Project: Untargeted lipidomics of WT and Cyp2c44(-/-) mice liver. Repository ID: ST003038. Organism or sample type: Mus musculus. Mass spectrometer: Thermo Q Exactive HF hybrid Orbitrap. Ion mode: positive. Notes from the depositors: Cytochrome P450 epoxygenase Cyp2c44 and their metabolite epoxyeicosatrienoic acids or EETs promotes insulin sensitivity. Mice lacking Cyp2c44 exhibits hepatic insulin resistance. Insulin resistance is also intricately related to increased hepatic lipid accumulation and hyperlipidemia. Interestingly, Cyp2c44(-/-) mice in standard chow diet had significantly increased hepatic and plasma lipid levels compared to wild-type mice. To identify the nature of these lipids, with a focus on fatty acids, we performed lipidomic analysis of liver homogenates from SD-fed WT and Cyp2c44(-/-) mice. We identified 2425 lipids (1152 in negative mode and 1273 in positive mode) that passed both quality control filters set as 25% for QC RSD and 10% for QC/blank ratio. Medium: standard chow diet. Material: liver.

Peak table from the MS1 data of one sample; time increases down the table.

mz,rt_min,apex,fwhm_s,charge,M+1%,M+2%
407.3155,7.46,1.1e7,3,1,28,-
568.4575,7.46,7.2e6,3,-,-,-
597.4299,7.46,5.2e6,3,1,38,-
854.4984,7.46,3.0e6,4,1,56,-
607.4763,7.46,1.5e6,11,-,-,-
341.3050,7.46,1.5e6,5,-,-,-
299.2580,7.46,1.5e6,5,-,-,-
619.4125,7.46,1.4e6,3,-,-,-
347.1851,7.46,1.3e6,9,-,-,-
804.5182,7.46,1.2e6,5,-,-,-
682.5267,7.47,2.5e6,4,-,-,-
465.4297,7.47,2.2e6,5,1,30,-
762.5071,7.47,2.2e6,8,1,58,-
609.4313,7.47,1.5e6,3,-,-,-
654.4589,7.49,6.0e6,5,-,-,-
496.3758,7.49,5.7e6,4,1,29,-
507.4767,7.49,3.9e6,6,1,34,-
568.5298,7.49,2.4e6,6,1,41,-
788.5229,7.49,1.7e6,8,1,55,-
772.5139,7.49,1.2e6,3,-,-,-
542.5138,7.49,1.2e6,9,1,50,-
810.5291,7.50,3.8e6,4,1,53,-
406.3891,7.50,2.7e6,4,-,-,-
854.6543,7.50,2.3e6,5,1,54,-
580.4341,7.50,2.3e6,4,-,-,-
361.2737,7.50,1.9e6,4,-,-,-
930.5722,7.50,1.5e6,3,-,-,-
864.5250,7.50,1.4e6,5,1,36,-
393.3362,7.52,6.8e6,4,1,27,-
484.4718,7.52,4.3e6,4,1,36,-
410.3627,7.52,3.7e6,4,-,-,-
505.4611,7.52,2.7e6,9,1,39,-
467.4457,7.52,1.9e6,4,-,-,-
832.5343,7.52,1.8e6,4,1,49,-
387.2896,7.52,1.8e6,4,-,-,-
333.2060,7.52,1.7e6,15,-,-,-
936.5825,7.52,1.5e6,4,-,-,-
594.5460,7.52,1.4e6,6,1,37,-
554.5145,7.53,2.9e6,10,1,40,-
470.3835,7.53,2.5e6,9,-,-,-
468.3503,7.53,2.2e6,4,-,-,-
651.5036,7.53,2.0e6,12,-,-,-
288.1805,7.53,1.5e6,16,-,-,-
537.4877,7.53,1.4e6,11,1,38,-
320.2068,7.53,1.2e6,14,-,-,-
859.6078,7.53,1.2e6,4,-,-,-
447.2901,7.53,1.1e6,4,-,-,-
202.2163,7.55,7.9e6,82,1,13,-
457.2710,7.55,3.7e6,6,1,32,-
454.3890,7.55,3.4e6,6,1,26,-
378.2121,7.55,3.2e6,15,1,21,-
318.1913,7.55,2.8e6,36,1,19,-
362.2173,7.55,2.8e6,15,1,18,-
274.1650,7.55,1.6e6,37,-,-,-
237.0830,7.55,1.2e6,33,-,-,-
322.1862,7.55,1.2e6,12,-,-,-
262.1650,7.55,1.1e6,32,-,-,-
260.1494,7.55,1.1e6,49,-,-,-
302.1963,7.55,1.1e6,13,-,-,-
346.2224,7.55,1.1e6,29,-,-,-
326.3055,7.56,6.6e6,4,1,22,-
776.2342,7.56,3.9e6,4,1,72,55
309.2789,7.56,3.1e6,5,-,-,-
826.5422,7.56,2.8e6,5,1,52,-
608.5615,7.56,2.1e6,6,1,43,-
585.4311,7.56,1.7e6,5,-,-,-
772.5506,7.58,1.0e7,6,1,49,-
284.2090,7.58,2.3e6,10,-,-,-
624.4499,7.58,1.2e6,5,-,-,-
337.2738,7.59,5.5e6,4,1,24,-
830.4981,7.59,4.0e6,4,1,48,-
312.3261,7.59,3.3e6,6,-,-,-
819.5193,7.59,3.1e6,4,1,39,-
684.5420,7.59,2.5e6,8,-,-,-
616.4584,7.59,2.3e6,4,-,-,-
606.4491,7.61,8.0e6,6,1,38,-
870.5510,7.61,3.0e6,4,1,43,-
880.5152,7.61,2.8e6,3,-,-,-
638.5720,7.61,2.3e6,31,1,43,-
758.5347,7.61,1.9e6,8,-,-,-
876.5557,7.61,1.8e6,4,-,-,-
788.5220,7.61,1.6e6,7,1,48,-
566.4422,7.61,1.4e6,4,-,-,-
658.5243,7.61,1.3e6,7,-,-,-
414.3031,7.61,1.3e6,5,-,-,-
524.3879,7.61,1.1e6,3,-,-,-
672.1316,7.62,1.7e6,4,1,59,-
602.4161,7.64,8.1e6,2,-,-,-
640.4144,7.64,5.8e6,4,1,39,-
623.3874,7.64,3.3e6,4,1,39,-
783.5950,7.64,2.3e6,3,-,-,-
629.4399,7.65,7.9e6,4,1,34,-
640.5155,7.65,6.8e6,7,1,44,-
367.3182,7.65,5.7e6,3,-,-,-
592.4604,7.65,3.2e6,9,1,34,-
673.5024,7.65,2.6e6,6,1,41,-
714.5332,7.65,2.4e6,10,-,-,-
696.5215,7.65,2.3e6,4,1,45,-
452.3730,7.65,2.0e6,3,-,-,-
661.4299,7.65,1.9e6,5,1,46,-
668.5105,7.65,1.8e6,12,1,45,-
884.5442,7.65,1.6e6,4,-,-,-
581.3986,7.65,1.4e6,5,-,-,-
453.2977,7.65,1.2e6,4,-,-,-
611.4299,7.65,1.2e6,6,-,-,-
629.4765,7.65,1.2e6,5,-,-,-
656.5823,7.65,1.2e6,14,-,-,-
598.5061,7.65,1.1e6,8,-,-,-
668.5461,7.66,9.4e6,8,1,42,14
820.5504,7.66,8.7e6,7,1,52,-
478.4249,7.66,6.9e6,3,1,33,-
431.3153,7.66,6.2e6,9,1,29,-
642.5315,7.66,5.9e6,8,1,46,14
441.2971,7.66,5.7e6,4,-,-,-
840.5749,7.66,5.2e6,10,1,50,-
671.4867,7.66,5.1e6,7,-,-,-
659.3908,7.66,4.9e6,7,1,37,-
573.4518,7.66,4.8e6,24,1,42,13
654.4587,7.66,4.8e6,9,1,57,-
756.5197,7.66,4.5e6,3,1,48,-
650.5003,7.66,4.5e6,13,-,-,-
776.5248,7.66,4.2e6,8,1,54,-
786.5653,7.66,4.1e6,5,1,49,-
498.4872,7.66,4.1e6,3,-,-,-
746.5374,7.66,3.8e6,5,1,44,-
612.5572,7.66,3.4e6,8,1,41,-
808.5487,7.66,2.9e6,5,1,48,-
299.2006,7.66,2.9e6,13,-,-,-
426.8091,7.66,2.8e6,4,2,57,-
498.4514,7.66,2.7e6,5,1,35,-
559.4153,7.66,2.7e6,4,-,-,-
413.8013,7.66,2.6e6,5,-,-,-
784.5907,7.66,2.6e6,5,-,-,-
627.4254,7.66,2.4e6,6,1,50,-
770.5352,7.66,2.4e6,8,1,51,-
303.2318,7.66,2.3e6,6,-,-,-
730.5013,7.66,2.3e6,3,-,-,-
645.4712,7.66,2.2e6,6,1,44,-
677.4276,7.66,2.1e6,7,-,-,-
668.4091,7.66,2.0e6,3,-,-,-
647.4857,7.66,2.0e6,5,1,62,-
636.4852,7.66,2.0e6,8,-,-,-
301.2162,7.66,2.0e6,10,-,-,-
840.6145,7.66,1.8e6,6,1,48,-
754.4996,7.66,1.7e6,3,1,63,-
376.2973,7.66,1.7e6,3,-,-,-
891.5162,7.66,1.7e6,3,-,-,-
481.4611,7.66,1.6e6,3,-,-,-
759.5406,7.66,1.6e6,7,-,-,-
589.4841,7.66,1.5e6,7,-,-,-
503.4431,7.66,1.5e6,3,-,-,-
387.2894,7.66,1.5e6,5,-,-,-
794.5354,7.66,1.5e6,8,-,-,-
778.5019,7.66,1.5e6,6,-,-,-
790.5637,7.66,1.5e6,3,-,-,-
596.4890,7.66,1.4e6,5,-,-,-
702.4794,7.66,1.4e6,6,-,-,-
627.4606,7.66,1.3e6,6,-,-,-
841.5036,7.66,1.2e6,6,-,-,-
870.6254,7.66,1.1e6,4,-,-,-
565.4629,7.66,1.1e6,11,-,-,-
548.4310,7.66,1.1e6,3,-,-,-
796.5505,7.67,1.1e7,6,1,50,-
862.5609,7.67,1.0e7,4,1,57,29
283.2057,7.67,1.0e7,10,-,-,-
802.5951,7.67,8.9e6,11,1,41,-
355.3681,7.67,8.7e6,3,-,-,-
405.7855,7.67,8.4e6,4,2,48,-
844.5485,7.67,6.6e6,6,1,44,-
347.1852,7.67,5.6e6,8,1,23,-
539.4453,7.67,5.3e6,5,1,42,-
603.4252,7.67,4.8e6,11,1,39,-
846.5655,7.67,4.3e6,7,1,52,-
784.4931,7.67,4.2e6,3,1,47,-
796.5136,7.67,3.6e6,4,1,53,-
328.3210,7.67,2.9e6,3,-,-,-
688.5168,7.67,2.7e6,4,1,49,-
690.5313,7.67,2.5e6,5,-,-,-
806.5716,7.67,2.4e6,10,-,-,-
524.3690,7.67,2.2e6,4,-,-,-
748.5505,7.67,2.0e6,6,1,33,-
664.4796,7.67,1.9e6,13,1,43,-
416.7764,7.67,1.7e6,3,-,-,-
788.5800,7.67,1.7e6,4,-,-,-
738.5071,7.67,1.6e6,3,-,-,-
874.5849,7.67,1.5e6,4,-,-,-
758.5715,7.67,1.5e6,6,-,-,-
750.5092,7.67,1.5e6,6,-,-,-
685.5440,7.67,1.5e6,8,-,-,-
688.4656,7.67,1.5e6,5,-,-,-
719.5448,7.67,1.3e6,3,-,-,-
718.5638,7.67,1.3e6,6,-,-,-
832.5856,7.67,1.1e6,4,-,-,-
363.2891,7.67,1.1e6,3,-,-,-
808.5878,7.67,1.1e6,8,-,-,-
780.5552,7.68,8.1e6,4,1,44,-
673.4724,7.68,6.8e6,10,1,31,-
806.5348,7.68,5.2e6,6,1,60,-
762.4726,7.68,4.5e6,4,-,-,-
764.5241,7.68,4.4e6,5,1,43,-
880.6442,7.68,4.2e6,4,1,69,-
839.5635,7.68,3.9e6,10,-,-,-
552.1961,7.68,3.4e6,5,1,48,-
496.3393,7.68,2.7e6,6,1,27,-
622.5048,7.68,2.5e6,16,-,-,-
760.5260,7.68,2.0e6,3,1,62,-
836.5838,7.68,1.8e6,8,1,65,-
395.1863,7.68,1.5e6,3,-,-,-
652.5880,7.68,1.5e6,12,-,-,-
565.5193,7.68,1.2e6,10,-,-,-
614.5006,7.68,1.1e6,3,-,-,-
624.5920,7.68,1.1e6,15,-,-,-
420.4045,7.69,1.0e7,3,1,26,-
582.5457,7.69,7.2e6,10,1,45,-
812.5447,7.69,6.9e6,4,1,58,-
784.5502,7.69,6.1e6,9,1,50,-
409.3291,7.69,3.7e6,4,-,-,-
472.3991,7.69,2.8e6,4,-,-,-
716.5473,7.69,2.7e6,8,1,43,-
571.4359,7.69,2.5e6,15,1,48,-
844.6061,7.69,2.5e6,7,1,49,-
477.3530,7.69,1.8e6,4,-,-,-
423.3467,7.69,1.5e6,3,-,-,-
592.4931,7.69,1.4e6,5,-,-,-
632.4917,7.69,1.4e6,7,-,-,-
876.6026,7.69,1.2e6,4,-,-,-
750.5623,7.69,1.1e6,3,-,-,-
425.3600,7.70,1.1e7,4,1,29,-
471.2866,7.70,6.9e6,7,1,33,-
874.5390,7.70,3.8e6,4,1,56,-
726.5084,7.70,3.6e6,7,1,48,-
816.5194,7.70,3.4e6,3,-,-,-
654.4946,7.70,3.3e6,12,1,57,-
660.5123,7.70,3.1e6,4,-,-,-
615.4998,7.70,2.8e6,5,1,39,-
624.5196,7.70,2.4e6,8,1,42,-
445.3667,7.70,2.1e6,7,-,-,-
613.4438,7.70,1.6e6,6,-,-,-
587.5009,7.70,1.5e6,6,-,-,-
571.4136,7.70,1.4e6,4,-,-,-
650.4741,7.70,1.2e6,3,-,-,-
659.4515,7.70,1.2e6,5,-,-,-
557.4567,7.72,7.9e6,4,1,43,-
636.4484,7.72,5.4e6,4,1,41,-
621.4363,7.72,4.7e6,6,1,37,-
650.5361,7.72,4.6e6,8,1,41,-
928.6283,7.72,3.4e6,3,1,55,-
887.6383,7.72,3.1e6,6,1,69,-
498.4151,7.72,2.9e6,4,-,-,-
647.5131,7.72,2.4e6,3,-,-,-
686.4854,7.72,1.9e6,8,1,48,-
872.5768,7.72,1.6e6,4,-,-,-
214.0895,7.72,1.3e6,103,-,-,-
676.4918,7.72,1.2e6,6,-,-,-
882.6841,7.73,9.5e6,5,1,67,19
590.4790,7.73,2.1e6,13,1,39,-
1070.7852,7.73,1.9e6,4,1,71,-
562.4503,7.73,1.7e6,4,-,-,-
627.3612,7.73,1.6e6,8,-,-,-
489.3120,7.73,1.1e6,7,-,-,-
670.4900,7.75,3.4e6,5,-,-,-
537.5236,7.75,2.7e6,3,1,39,-
519.5126,7.75,2.6e6,4,-,-,-
882.5301,7.75,2.3e6,3,1,61,-
906.5746,7.75,2.2e6,3,-,-,-
631.4945,7.75,1.7e6,9,-,-,-
554.5510,7.75,1.2e6,3,-,-,-
788.5486,7.76,5.6e6,5,1,47,-
673.5277,7.76,2.5e6,5,1,53,-
588.4338,7.76,1.7e6,12,-,-,-
668.6182,7.76,1.6e6,5,-,-,-
634.5413,7.76,1.3e6,115,-,-,-
665.4335,7.77,5.6e6,4,-,-,-
555.4410,7.77,4.9e6,17,1,37,-
888.5763,7.77,4.2e6,4,1,54,22
762.5067,7.77,3.0e6,4,1,40,-
842.5351,7.77,2.8e6,4,1,47,-
623.5051,7.77,2.6e6,7,-,-,-
681.4279,7.77,2.5e6,3,-,-,-
824.5441,7.77,2.5e6,4,1,57,-
564.5349,7.77,1.9e6,4,-,-,-
804.6023,7.77,1.6e6,7,-,-,-
738.5083,7.77,1.5e6,4,-,-,-
812.5814,7.79,8.6e6,5,1,54,-
842.5915,7.79,6.1e6,4,1,50,-
538.4014,7.79,3.9e6,5,1,32,-
482.4925,7.79,2.4e6,4,-,-,-
315.1953,7.79,2.0e6,8,-,-,-
587.4668,7.79,1.9e6,15,1,55,-
710.4554,7.79,1.8e6,5,1,49,-
672.5200,7.79,1.7e6,6,-,-,-
850.5381,7.79,1.6e6,4,-,-,-
454.3884,7.79,1.6e6,4,-,-,-
756.5190,7.79,1.1e6,4,1,48,-
814.5593,7.80,7.3e6,4,1,50,-
552.5339,7.80,6.1e6,7,1,39,-
702.5078,7.80,4.3e6,4,1,39,-
604.4576,7.80,4.2e6,10,1,33,-
808.5488,7.80,2.6e6,6,-,-,-
924.5609,7.80,2.5e6,5,1,62,-
480.4043,7.80,1.4e6,5,-,-,-
896.6983,7.82,9.5e6,6,1,68,20
283.2054,7.82,8.2e6,4,1,21,-
539.4451,7.82,5.0e6,6,1,39,-
662.5724,7.82,1.5e6,69,-,-,-
463.3776,7.82,1.3e6,5,-,-,-
636.5202,7.82,1.2e6,11,-,-,-
885.5485,7.82,1.2e6,3,-,-,-
270.2295,7.82,1.1e6,11,-,-,-
752.5236,7.83,1.0e7,4,1,45,-
607.4778,7.83,7.7e6,8,-,-,-
736.5730,7.83,3.1e6,7,1,45,-
472.3990,7.83,2.9e6,4,1,26,-
908.6992,7.83,1.6e6,7,1,57,-
658.5409,7.83,1.4e6,28,-,-,-
571.4724,7.83,1.3e6,6,-,-,-
920.5872,7.83,1.3e6,4,-,-,-
570.4738,7.83,1.1e6,4,-,-,-
608.4885,7.84,6.8e6,15,1,39,-
568.4573,7.84,6.0e6,4,1,45,-
594.4498,7.84,4.5e6,4,1,33,-
570.5456,7.84,4.1e6,5,1,39,-
648.5204,7.84,2.9e6,11,1,45,-
712.4707,7.84,2.9e6,4,1,47,-
592.4688,7.84,2.6e6,4,-,-,-
836.5442,7.84,2.4e6,4,1,67,-
640.5870,7.84,1.6e6,10,1,30,-
700.4996,7.84,1.2e6,8,1,41,-
695.4442,7.84,1.1e6,5,-,-,-
599.4450,7.85,1.0e7,4,1,33,9
820.5505,7.85,5.8e6,5,-,-,-
698.5356,7.85,4.2e6,8,1,56,-
760.4925,7.85,3.4e6,6,1,39,-
858.5288,7.85,2.1e6,5,1,67,-
611.4468,7.85,2.1e6,3,1,35,-
468.4770,7.85,1.5e6,6,-,-,-
638.5361,7.85,1.5e6,5,-,-,-
469.3816,7.85,1.3e6,3,-,-,-
538.4820,7.85,1.1e6,5,-,-,-
307.1901,7.87,9.6e6,8,1,18,-
576.4649,7.87,7.5e6,7,1,32,-
1112.7672,7.87,5.5e6,4,1,68,27
339.2890,7.87,5.4e6,5,1,20,-
285.2210,7.87,4.8e6,9,1,24,-
385.2731,7.87,4.0e6,4,-,-,-
796.5501,7.87,4.0e6,5,1,41,-
444.9941,7.87,3.5e6,4,-,-,-
593.4922,7.87,3.1e6,8,1,35,-
449.7171,7.87,3.1e6,4,-,-,-
267.2105,7.87,2.7e6,5,-,-,-
506.4188,7.87,2.3e6,9,1,43,-
641.3753,7.87,2.0e6,5,1,46,-
623.3873,7.87,1.3e6,3,-,-,-
491.3836,7.87,1.3e6,6,-,-,-
573.4290,7.88,8.1e6,4,1,31,-
445.0112,7.88,7.7e6,5,-,-,-
449.6985,7.88,7.5e6,3,-,-,-
816.5550,7.88,6.6e6,5,1,47,-
477.4661,7.88,5.0e6,4,1,36,-
566.4546,7.88,4.7e6,4,1,28,-
447.4140,7.88,3.5e6,8,-,-,-
796.5130,7.88,2.8e6,3,1,43,-
446.0066,7.88,2.3e6,5,-,-,-
450.7102,7.88,2.2e6,5,-,-,-
546.4500,7.88,2.1e6,9,1,53,-
585.4288,7.88,2.1e6,4,-,-,-
505.4004,7.88,1.8e6,6,-,-,-
470.4554,7.88,1.6e6,8,-,-,-
209.0805,7.88,1.2e6,11,-,-,-
512.4663,7.89,9.3e6,5,1,31,-
931.6434,7.89,6.3e6,6,1,54,25
492.4041,7.89,3.6e6,9,1,40,-
448.1671,7.89,1.6e6,3,-,-,-
637.5197,7.89,1.1e6,9,-,-,-
1142.8138,7.90,9.1e6,4,1,76,32
900.5609,7.90,6.4e6,6,1,62,20
587.4304,7.90,6.2e6,6,1,47,-
620.4922,7.90,5.8e6,6,1,42,-
728.5233,7.90,5.7e6,7,1,44,10
1068.8068,7.90,3.7e6,4,1,71,-
605.4393,7.90,3.6e6,4,1,49,-
652.4803,7.90,2.0e6,12,1,48,-
300.9934,7.90,1.9e6,5,-,-,-
448.5205,7.90,1.9e6,5,-,-,-
331.1899,7.90,1.7e6,5,-,-,-
739.5064,7.90,1.6e6,5,-,-,-
998.5829,7.90,1.4e6,4,-,-,-
227.6741,7.90,1.4e6,6,-,-,-
792.5184,7.90,1.2e6,4,-,-,-
566.5501,7.92,9.3e6,4,1,40,-
289.1794,7.92,5.4e6,8,1,20,-
349.2373,7.92,2.3e6,8,-,-,-
347.1852,7.92,2.2e6,4,-,-,-
850.5455,7.92,2.1e6,4,1,55,-
549.5222,7.92,1.4e6,5,-,-,-
874.5445,7.93,9.3e6,4,1,55,-
808.5130,7.93,7.4e6,4,1,53,-
479.4809,7.93,5.0e6,4,1,37,-
447.4041,7.93,5.0e6,7,-,-,-
870.6016,7.93,4.1e6,4,1,56,-
